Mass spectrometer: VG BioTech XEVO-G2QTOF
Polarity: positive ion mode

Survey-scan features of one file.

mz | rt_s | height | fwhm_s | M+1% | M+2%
241.880 | 855 | 1.9e2 | 13 | - | -
171.992 | 855 | 2.0e2 | 6 | - | -
116.946 | 855 | 1.4e2 | 3 | - | -
145.954 | 855 | 2.3e2 | 6 | - | -
142.964 | 856 | 2.1e2 | 3 | - | -
163.967 | 856 | 1.5e2 | 2 | - | -
154.967 | 856 | 1.3e2 | 11 | - | -
89.941 | 857 | 1.6e2 | 6 | - | -
202.954 | 857 | 1.3e2 | 4 | - | -
96.958 | 857 | 1.6e2 | 2 | - | -
275.890 | 857 | 1.4e2 | 4 | - | -
145.950 | 857 | 2.2e2 | 4 | - | -
235.868 | 857 | 1.4e2 | 2 | - | -
186.980 | 857 | 1.2e2 | 7 | - | -
172.990 | 858 | 1.2e2 | 4 | - | -
182.961 | 858 | 2.5e2 | 9 | - | -
169.975 | 858 | 2.5e2 | 4 | - | -
161.967 | 858 | 1.6e2 | 3 | - | -
136.948 | 859 | 2.2e2 | 4 | - | -
129.950 | 859 | 1.3e2 | 2 | - | -
303.881 | 859 | 1.3e2 | 6 | - | -
114.968 | 859 | 1.3e2 | 2 | - | -
236.944 | 859 | 1.2e2 | 6 | - | -
130.011 | 859 | 1.2e2 | 5 | - | -
140.996 | 859 | 1.8e2 | 6 | - | -
112.957 | 859 | 1.3e2 | 7 | - | -
133.952 | 859 | 1.2e2 | 8 | - | -
128.970 | 860 | 1.7e2 | 3 | - | -
136.945 | 860 | 1.4e2 | 3 | - | -
186.983 | 860 | 1.2e2 | 4 | - | -
142.963 | 863 | 2.3e2 | 4 | - | -
89.940 | 863 | 1.6e2 | 6 | - | -
223.064 | 863 | 1.5e2 | 5 | - | -
187.960 | 864 | 2.2e2 | 7 | - | -
130.006 | 864 | 2.0e2 | 11 | - | -
303.886 | 864 | 1.5e2 | 3 | - | -
184.966 | 864 | 1.3e2 | 5 | - | -
161.969 | 864 | 1.9e2 | 15 | - | -
199.989 | 864 | 1.3e2 | 9 | - | -
187.964 | 866 | 1.9e2 | 3 | - | -
142.963 | 866 | 2.4e2 | 3 | - | -
97.970 | 867 | 2.2e2 | 7 | - | -
182.964 | 867 | 2.1e2 | 3 | - | -
128.970 | 868 | 1.5e2 | 3 | - | -
213.921 | 868 | 2.1e2 | 2 | - | -
140.997 | 868 | 1.4e2 | 4 | - | -
186.981 | 869 | 1.9e2 | 10 | - | -
169.980 | 869 | 1.4e2 | 3 | - | -
223.063 | 869 | 1.9e2 | 5 | - | -
303.881 | 869 | 1.5e2 | 5 | - | -
117.937 | 872 | 3.1e2 | 5 | - | -
182.961 | 873 | 2.6e2 | 8 | - | -
156.965 | 873 | 3.1e2 | 4 | - | -
241.885 | 873 | 2.2e2 | 6 | - | -
236.936 | 873 | 1.4e2 | 1 | - | -
263.863 | 873 | 1.3e2 | 5 | - | -
145.956 | 874 | 2.2e2 | 9 | - | -
145.931 | 874 | 3.7e2 | 4 | - | -
100.932 | 875 | 1.6e2 | 2 | - | -
187.963 | 875 | 1.7e2 | 1 | - | -
142.961 | 876 | 3.2e2 | 8 | - | -
156.969 | 876 | 1.6e2 | 3 | - | -
136.952 | 876 | 3.0e2 | 5 | - | -
96.961 | 876 | 2.3e2 | 4 | - | -
130.007 | 876 | 2.1e2 | 3 | - | -
258.891 | 877 | 1.9e2 | 3 | - | -
182.964 | 877 | 1.5e2 | 1 | - | -
184.955 | 877 | 1.2e2 | 1 | - | -
158.003 | 877 | 2.4e2 | 10 | - | -
128.969 | 877 | 1.5e2 | 2 | - | -
213.923 | 877 | 1.5e2 | 5 | - | -
303.883 | 877 | 1.3e2 | 6 | - | -
126.953 | 877 | 1.2e2 | 3 | - | -
147.929 | 877 | 1.2e2 | 4 | - | -
171.993 | 878 | 2.2e2 | 10 | - | -
154.967 | 878 | 1.4e2 | 5 | - | -
131.970 | 878 | 1.3e2 | 5 | - | -
199.990 | 878 | 1.5e2 | 5 | - | -
112.955 | 878 | 1.3e2 | 3 | - | -
142.960 | 880 | 3.1e2 | 8 | - | -
235.874 | 880 | 1.8e2 | 2 | - | -
281.052 | 880 | 1.2e2 | 5 | - | -
149.928 | 880 | 1.6e2 | 3 | - | -
161.973 | 881 | 1.6e2 | 3 | - | -
236.942 | 881 | 1.3e2 | 2 | - | -
114.972 | 881 | 1.5e2 | 5 | - | -
130.008 | 881 | 1.2e2 | 6 | - | -
140.994 | 882 | 1.2e2 | 4 | - | -
149.930 | 882 | 1.5e2 | 1 | - | -
100.932 | 882 | 1.3e2 | 2 | - | -
191.935 | 882 | 1.2e2 | 2 | - | -
258.889 | 882 | 1.4e2 | 3 | - | -
145.954 | 883 | 2.4e2 | 9 | - | -
145.926 | 883 | 2.9e2 | 2 | - | -
96.961 | 883 | 2.7e2 | 3 | - | -
131.966 | 883 | 1.3e2 | 7 | - | -
171.995 | 884 | 2.0e2 | 8 | - | -
97.968 | 884 | 3.1e2 | 12 | - | -
187.967 | 885 | 1.6e2 | 4 | - | -
195.911 | 885 | 1.3e2 | 3 | - | -
